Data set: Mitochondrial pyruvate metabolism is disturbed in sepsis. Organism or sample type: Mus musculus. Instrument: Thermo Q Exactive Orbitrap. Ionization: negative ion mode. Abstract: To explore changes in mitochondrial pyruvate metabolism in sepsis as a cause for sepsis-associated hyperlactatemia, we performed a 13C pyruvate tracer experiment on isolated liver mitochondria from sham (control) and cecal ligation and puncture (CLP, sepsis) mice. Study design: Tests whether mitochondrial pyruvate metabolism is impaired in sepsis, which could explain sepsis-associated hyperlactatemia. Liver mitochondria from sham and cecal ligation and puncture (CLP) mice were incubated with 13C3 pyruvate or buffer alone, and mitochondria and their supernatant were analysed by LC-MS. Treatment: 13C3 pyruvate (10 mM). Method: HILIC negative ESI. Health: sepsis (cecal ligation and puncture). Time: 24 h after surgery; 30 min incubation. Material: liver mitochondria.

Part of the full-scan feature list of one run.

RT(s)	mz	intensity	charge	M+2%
1896	326.268	2.4e6	1	-
1896	469.363	1.7e6	-	-
1896	337.284	1.6e6	-	-
1896	416.310	6.4e5	-	-
1897	626.345	1.3e6	1	-
1897	369.274	8.0e5	-	-
1897	283.237	6.4e5	-	-
1897	134.894	5.6e5	-	-
1898	267.232	9.3e6	-	-
1899	457.363	2.5e6	-	-
1899	414.312	1.9e6	-	-
1899	386.289	1.5e6	1	-
1899	440.364	1.1e6	-	-
1899	578.490	5.0e5	-	-
1900	609.488	6.5e5	-	-
1900	470.367	5.6e5	-	-
1900	425.345	4.8e5	-	-
1900	602.346	8.9e5	-	-
1901	439.361	7.8e6	-	-
1901	481.400	9.6e5	-	-
1902	255.232	1.4e7	-	-
1902	424.341	1.3e6	-	-
1902	379.339	1.3e6	-	-
1902	458.366	7.0e5	-	-
1902	212.069	5.4e5	-	-
1903	578.346	3.9e6	-	-
1903	583.380	8.6e5	-	-
1903	378.335	4.9e6	-	-
1903	653.514	6.2e5	-	-
1904	114.092	1.0e6	-	-
1905	455.384	6.4e6	1	5
1905	431.339	6.4e5	-	-
1905	413.289	3.0e6	1	-
1906	579.349	1.1e6	-	-
1906	414.332	8.0e5	-	-
1906	695.310	2.7e6	1	14
1906	311.294	1.8e6	-	-
1909	393.346	1.8e6	-	-
1909	459.378	8.5e5	-	-
1909	535.472	7.3e5	-	-
